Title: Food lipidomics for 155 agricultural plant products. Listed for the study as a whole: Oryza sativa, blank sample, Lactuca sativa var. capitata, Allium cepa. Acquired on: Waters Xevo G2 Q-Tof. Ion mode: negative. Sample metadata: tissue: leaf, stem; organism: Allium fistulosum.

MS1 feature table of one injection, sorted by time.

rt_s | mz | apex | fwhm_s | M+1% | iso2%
378 | 219.8466 | 5.4e2 | 4 | - | -
378 | 842.6474 | 4.3e2 | 4 | - | -
378 | 797.6586 | 3.3e2 | 2 | - | -
378 | 559.4660 | 3.1e2 | 4 | - | -
378 | 938.5409 | 2.5e2 | 2 | - | -
378 | 136.0495 | 2.4e2 | 2 | - | -
378 | 1172.7255 | 2.2e2 | 3 | - | -
378 | 870.6246 | 7.6e2 | 3 | - | -
378 | 1047.7283 | 5.6e2 | 5 | - | -
378 | 182.8363 | 2.8e2 | 2 | - | -
378 | 200.8635 | 2.2e2 | 1 | - | -
379 | 749.6337 | 2.7e2 | 1 | - | -
379 | 1059.7595 | 6.7e2 | 3 | - | -
379 | 638.5120 | 4.0e2 | 2 | - | -
379 | 106.0378 | 3.8e2 | 1 | - | -
379 | 1050.7322 | 1.9e2 | 3 | - | -
379 | 137.0104 | 4.4e2 | 2 | - | -
379 | 980.7586 | 3.7e2 | 2 | - | -
379 | 902.6926 | 2.8e2 | 2 | - | -
379 | 603.5722 | 4.3e2 | 3 | - | -
379 | 797.6721 | 4.0e2 | 2 | - | -
380 | 691.4335 | 6.0e2 | 3 | - | -
380 | 781.6051 | 2.3e2 | 2 | - | -
380 | 324.7072 | 1.8e2 | 3 | - | -
380 | 586.5438 | 4.9e2 | 4 | - | -
380 | 255.8186 | 2.9e2 | 1 | - | -
380 | 621.5250 | 2.0e2 | 3 | - | -
380 | 938.5878 | 1.9e2 | 3 | - | -
380 | 710.6592 | 7.3e2 | 4 | - | -
380 | 748.6478 | 5.8e2 | 2 | - | -
380 | 1075.7541 | 5.5e2 | 2 | - | -
380 | 632.5570 | 4.8e2 | 2 | - | -
380 | 981.7549 | 3.4e2 | 2 | - | -
380 | 743.6522 | 7.9e2 | 5 | 25 | -
381 | 716.6314 | 7.8e2 | 4 | 64 | -
381 | 1200.8348 | 6.8e2 | 2 | - | -
381 | 871.6348 | 6.3e2 | 4 | - | -
381 | 1075.7395 | 3.5e2 | 2 | - | -
381 | 829.6613 | 3.4e2 | 3 | - | -
381 | 728.6769 | 3.1e2 | 2 | - | -
381 | 598.5171 | 3.1e2 | 1 | - | -
381 | 599.5089 | 2.4e2 | 2 | - | -
381 | 124.0502 | 2.1e2 | 2 | - | -
381 | 671.4678 | 6.3e2 | 4 | - | -
381 | 717.6580 | 5.0e2 | 3 | - | -
381 | 144.8784 | 3.0e2 | 3 | - | -
381 | 106.0398 | 2.7e2 | 3 | - | -
381 | 696.4703 | 1.8e2 | 2 | - | -
381 | 828.6523 | 6.4e2 | 2 | - | -
381 | 748.6319 | 5.6e2 | 4 | - | -
381 | 711.6654 | 4.0e2 | 2 | - | -
381 | 913.7010 | 3.2e2 | 2 | - | -
381 | 765.6878 | 2.1e2 | 3 | - | -
382 | 710.6744 | 5.3e2 | 3 | - | -
382 | 144.8831 | 5.0e2 | 4 | - | -
382 | 829.6411 | 6.7e2 | 2 | - | -
382 | 914.6875 | 5.4e2 | 8 | 45 | -
382 | 1199.8439 | 7.6e2 | 4 | - | -
382 | 764.6100 | 3.5e2 | 2 | - | -
382 | 1006.7886 | 7.7e2 | 7 | 46 | -
382 | 657.5687 | 6.8e2 | 4 | - | -
382 | 647.5301 | 3.6e2 | 2 | - | -
382 | 1073.7499 | 2.9e2 | 4 | - | -
382 | 980.7763 | 2.7e2 | 4 | - | -
382 | 1191.7994 | 2.5e2 | 3 | - | -
382 | 1011.7728 | 1.9e2 | 3 | - | -
383 | 199.8044 | 5.8e2 | 7 | - | -
383 | 764.6839 | 2.0e2 | 2 | - | -
383 | 912.6963 | 6.8e2 | 4 | - | -
383 | 790.6129 | 4.3e2 | 3 | - | -
383 | 142.8789 | 2.4e2 | 2 | - | -
383 | 255.8227 | 2.1e2 | 2 | - | -
383 | 637.5161 | 4.8e2 | 3 | - | -
383 | 1200.8428 | 4.6e2 | 1 | - | -
383 | 797.6611 | 2.5e2 | 2 | - | -
384 | 671.4669 | 5.9e2 | 6 | - | -
384 | 257.8207 | 1.9e2 | 3 | - | -
384 | 776.6926 | 4.5e2 | 4 | - | -
384 | 673.4730 | 2.2e2 | 4 | - | -
384 | 774.6751 | 2.1e2 | 2 | - | -
384 | 695.4637 | 7.5e2 | 3 | - | -
384 | 764.6121 | 3.0e2 | 3 | - | -
384 | 1190.8122 | 2.5e2 | 2 | - | -
384 | 730.6418 | 8.0e2 | 2 | - | -
384 | 555.4804 | 7.4e2 | 4 | - | -
384 | 632.5620 | 5.1e2 | 2 | - | -
385 | 162.8396 | 2.6e2 | 3 | - | -
385 | 767.6457 | 2.1e2 | 2 | - | -
385 | 791.6298 | 2.1e2 | 4 | - | -
385 | 757.6640 | 5.2e2 | 2 | - | -
385 | 731.6352 | 5.0e2 | 3 | - | -
385 | 802.5578 | 2.5e2 | 9 | - | -
385 | 219.8424 | 4.2e2 | 2 | - | -
385 | 556.4808 | 2.7e2 | 3 | - | -
386 | 142.8786 | 5.9e2 | 3 | - | -
386 | 452.4579 | 3.5e2 | 3 | - | -
386 | 694.5520 | 1.9e2 | 3 | - | -
386 | 142.8836 | 3.3e2 | 4 | - | -
386 | 666.5248 | 2.5e2 | 4 | - | -
387 | 503.4766 | 2.8e2 | 3 | - | -
